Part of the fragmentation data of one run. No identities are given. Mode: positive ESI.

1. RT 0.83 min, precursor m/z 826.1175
146.0605 3
188.0704 29
189.0734 4
205.0967 9
540.0066 2
622.0289 100
623.0304 14

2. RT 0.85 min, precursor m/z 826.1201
146.0614 2
188.0707 27
189.0741 3
205.0977 9
622.0289 100
623.0303 12
624.0343 2

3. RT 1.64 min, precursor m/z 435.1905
143.0369 13
144.0456 10
153.0192 6
161.0486 27
171.0315 20
179.0589 100
189.0419 24
197.0704 19
207.0532 47
208.0060 6
225.0632 83
229.1114 38
230.1081 6
231.1206 11
235.0518 17
243.0755 22
247.1222 56
248.0785 7
248.1179 11
257.1040 24
265.1318 6
275.1165 27
293.1256 74
294.1295 13
303.1055 10
321.1195 15
339.1338 22
340.1422 6

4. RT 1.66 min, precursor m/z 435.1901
141.0177 5
143.0361 23
146.0995 4
153.0584 4
161.0488 57
162.0504 6
171.0340 8
179.0588 100
180.0594 6
189.0447 22
197.0697 14
207.0533 66
225.0628 76
226.0703 12
229.1123 24
235.0498 10
243.0741 22
247.1224 51
248.1263 7
253.0601 5
255.0926 6
257.1089 18
275.1187 24
293.1277 61
303.1136 8
311.1339 5
321.1204 14
339.1343 17

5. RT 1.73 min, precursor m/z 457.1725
114.0913 9
123.0452 8
138.0416 6
165.0221 12
173.1234 6
178.0486 7
183.0308 6
200.0699 6
201.0375 7
208.1385 7
211.0217 20
217.0183 9
226.0298 9
229.0358 100
247.0451 45
248.0500 6
263.1152 8
271.0513 6
275.1210 9
297.1163 7
323.0692 7
323.2314 6
325.0909 6
343.1073 14
361.1131 12
361.2374 6
380.1602 7
443.1089 6

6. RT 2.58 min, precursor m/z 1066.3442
109.0507 5
126.0549 15
127.0404 9
138.0555 20
145.0479 4
152.0665 4
168.0648 18
186.0734 12
204.0864 100
205.0925 5
245.0655 14
263.0784 14
276.1054 10
305.0866 12
314.1227 8
366.1408 10
456.6931 4
468.1988 4
490.2047 5
670.2142 5
671.2203 4
686.0520 4
786.6794 4
790.2585 12
790.3396 4
791.2526 6
828.2900 4
852.3733 5

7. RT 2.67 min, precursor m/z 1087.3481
126.0554 14
127.0379 9
128.0443 6
138.0539 30
144.0740 8
168.0634 12
169.0765 6
186.0785 38
187.0586 9
204.0865 100
205.0811 15
245.0657 17
287.0723 9
305.0847 42
305.1403 6
366.1362 14
455.2088 7
562.1712 6
591.2263 6
627.1428 7
670.2156 8
671.2358 10
802.6819 6
832.2635 21
832.3474 7
918.8601 7
967.3588 6
1078.3613 9

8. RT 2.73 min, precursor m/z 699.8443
101.0734 6
110.0573 6
116.0729 6
127.0459 8
129.1010 19
189.0864 16
201.1058 8
229.1141 6
229.1544 100
230.1561 11
242.1860 10
246.1258 5
268.0673 6
301.1254 7
323.1397 8
357.2506 12
362.1496 6
367.1385 7
374.1182 6
384.1588 6
407.1196 9
525.1806 6
526.1448 6
531.2819 7
559.2362 6
634.2936 8
660.7198 8
699.8497 37

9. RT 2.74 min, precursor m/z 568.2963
100.0750 15
116.0709 7
155.0828 20
168.0630 6
185.0934 35
186.0917 5
187.0755 5
197.0877 6
213.0865 10
213.1250 5
216.1003 7
225.0874 41
226.0927 5
229.1552 41
230.1597 9
243.0973 29
244.0998 6
310.1407 6
312.1540 5
322.1377 8
326.2066 21
327.2103 5
340.1506 12
341.1316 5
419.1823 4
441.2318 10
455.2086 13
568.2970 100

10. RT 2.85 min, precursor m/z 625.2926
331.9552 2
393.9657 2
413.9799 2
455.9890 2
475.9936 3
477.9904 5
540.0057 14
541.0069 2
558.0186 5
622.0291 100
623.0317 31

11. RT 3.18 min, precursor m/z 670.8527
86.0955 37
115.0474 30
120.0811 72
129.0986 41
130.0508 39
136.0740 33
147.0756 47
159.1168 43
169.0979 30
201.1215 35
228.1393 76
255.1433 30
258.1088 34
265.1518 42
283.1362 34
284.1351 31
297.1575 100
315.1667 59
322.2159 32
396.2194 60
397.2301 37
411.1973 53
502.2456 31
540.2351 31
558.2567 40
562.2050 32
589.2389 50
652.3658 46

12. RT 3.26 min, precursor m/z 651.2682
140.0727 4
142.0878 7
183.1102 5
185.1674 5
187.1063 6
190.0464 4
216.1307 4
261.1207 13
268.1371 4
283.1403 4
287.1300 6
302.1251 5
303.1335 44
304.1419 10
312.1539 3
313.1228 4
321.1456 100
322.1444 15
337.1022 4
355.1173 4
409.4922 4
410.2299 4
450.2092 5
451.2478 4
504.2478 3
545.7966 4
570.2822 4
596.6790 3

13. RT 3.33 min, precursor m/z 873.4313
242.1498 21
285.1951 20
313.1847 19
315.1286 11
341.1058 12
359.1200 26
402.1671 18
412.1451 23
430.1599 29
444.2780 11
456.1692 16
473.2016 17
483.1905 13
501.1963 22
540.2045 17
558.2158 37
569.2570 11
582.2526 12
626.2849 14
629.2545 15
643.3050 28
653.2810 16
671.2983 62
672.2994 28
724.3229 16
742.3354 45
743.3406 12
873.4301 100

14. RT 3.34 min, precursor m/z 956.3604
96.0462 5
120.0867 6
170.0992 6
177.1030 5
233.1664 6
258.1048 5
594.8300 5
606.2074 5
654.2278 5
671.2555 21
672.2642 14
673.2604 5
692.7106 5
770.3145 7
772.1195 5
827.3474 5
828.3285 5
828.3681 5
845.3568 100
846.3623 59
847.3511 10
861.3041 7
868.8139 8
918.3438 7
919.3267 6
946.8665 5
947.3465 8
956.3629 17

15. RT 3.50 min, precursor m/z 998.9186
130.0632 14
147.1134 14
159.0897 49
201.0851 19
226.1181 11
234.1417 28
254.1152 41
272.1219 30
274.1031 67
302.1150 13
341.1450 11
369.1433 21
387.1499 100
388.1545 19
513.1946 17
517.1979 11
545.2421 25
546.2473 14
573.2386 32
612.2370 14
630.2487 44
631.2593 19
760.3620 12
793.3121 20
805.8494 16
817.3796 39
931.4108 13
990.9163 13

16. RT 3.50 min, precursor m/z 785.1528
110.0683 13
129.1021 42
136.0744 59
159.0930 21
183.1483 56
184.1534 23
188.0712 11
211.1432 44
229.1544 100
230.1532 14
243.1075 12
249.1586 60
273.1210 18
282.1828 13
286.1342 13
312.1541 12
339.1349 11
340.6723 15
357.2210 16
372.1855 11
392.1451 12
482.1732 14
650.3265 14
694.2906 12
716.1111 41
716.3668 47
717.1059 12
756.8809 11

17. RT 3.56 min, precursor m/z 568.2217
155.0821 2
196.1120 26
197.1182 100
198.1207 13
296.1206 3

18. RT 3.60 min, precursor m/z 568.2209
196.1119 25
197.1180 100
198.1222 19

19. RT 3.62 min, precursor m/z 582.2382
197.1155 2
210.1273 22
211.1336 100
212.1372 13

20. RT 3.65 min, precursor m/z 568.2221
110.0724 5
118.0654 5
120.0728 6
129.1055 9
136.0749 5
156.0772 5
175.1191 5
195.1091 4
196.1124 28
197.1181 100
198.1174 18
213.1239 4
216.0902 5
223.0745 4
224.1090 4
235.1092 4
272.0048 4
278.1179 4
286.1263 4
324.1417 4
345.0844 4
361.0346 4
414.7769 5
444.7499 4
472.1769 4
487.2220 5
514.1853 4
551.5153 4

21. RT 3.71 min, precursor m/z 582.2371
197.1182 2
210.1276 20
211.1338 100
212.1364 15

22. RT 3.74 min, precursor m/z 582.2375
210.1275 21
211.1338 100
212.1367 17

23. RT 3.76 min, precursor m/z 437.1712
109.1066 5
114.0928 5
129.1062 9
133.0410 6
150.0936 5
163.0860 8
170.0171 6
180.1008 10
197.1190 11
205.0491 5
239.0223 5
246.1337 6
270.1164 6
303.0900 6
316.0628 10
319.0563 7
345.1267 5
346.0705 6
347.0872 7
349.0742 6
363.0775 7
366.0974 9
378.0982 100
379.0983 14
380.1081 6
393.1707 5
420.1471 23
421.1500 17

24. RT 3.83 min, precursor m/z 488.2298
182.0960 26
183.1022 100
184.1054 14

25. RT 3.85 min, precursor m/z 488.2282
182.0951 21
183.1029 100
184.1051 14
198.0926 2
199.0972 11
200.1011 2

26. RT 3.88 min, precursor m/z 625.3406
393.9702 4
413.9764 3
415.9750 2
455.9840 2
475.9926 3
477.9902 4
540.0054 15
541.0081 5
558.0175 5
622.0284 100
623.0314 32

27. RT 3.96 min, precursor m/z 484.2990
110.0700 34
129.1027 14
156.0787 22
157.1204 11
158.1139 11
180.0948 11
182.0942 19
183.1037 21
192.0704 10
193.1217 16
197.1343 8
218.1660 9
223.1058 9
257.1304 8
272.1276 9
318.1061 7
344.1411 9
403.1548 8
412.1227 7
415.9831 7
420.2837 8
438.3000 22
444.6896 8
445.6763 8
453.1166 7
466.2931 15
468.3124 15
484.3016 100

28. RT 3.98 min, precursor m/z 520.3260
114.0546 100
116.0712 6
120.0753 5
125.0981 5
132.1251 4
137.0395 5
137.0623 5
143.0801 4
147.0726 4
155.0435 4
155.0871 6
196.1091 6
197.1170 21
198.1254 4
213.1000 4
214.0971 4
220.0792 4
226.1053 4
228.1291 7
245.0827 4
324.1386 4
356.0499 5
384.2132 4
390.2695 4
469.2889 4
474.3261 7
475.2103 4
520.3270 22

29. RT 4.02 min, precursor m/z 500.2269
129.1043 3
150.0898 3
156.0767 2
196.1106 20
197.1183 100
198.0854 2
198.1219 11
213.1124 10
305.0529 3
484.3061 5

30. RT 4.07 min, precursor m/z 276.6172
92.0503 3
117.0604 4
119.0717 9
132.0915 3
152.9826 3
159.0145 3
162.0911 3
165.0738 5
169.0868 13
170.0764 5
170.1003 5
171.1025 5
173.0930 3
178.9282 4
181.0636 4
182.0942 21
183.1029 100
184.1070 7
186.1263 4
191.1199 4
197.1173 35
198.1233 14
229.1032 4
230.1506 3
245.0375 3
257.1179 4
260.0762 4
272.1433 9

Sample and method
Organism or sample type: Mus musculus
Instrument: impact
Study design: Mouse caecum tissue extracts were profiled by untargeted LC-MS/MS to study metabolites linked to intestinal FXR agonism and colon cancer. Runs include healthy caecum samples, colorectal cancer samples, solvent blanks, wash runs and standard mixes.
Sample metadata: method: C18 RP-UHPLC, Bruker Maxis Impact, positive ESI; material: caecum tissue; extract: methanol-water (1:1); health: healthy
Title: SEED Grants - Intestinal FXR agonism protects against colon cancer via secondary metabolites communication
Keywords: SEED Grants, Mouse, GNPS, Metabolomics
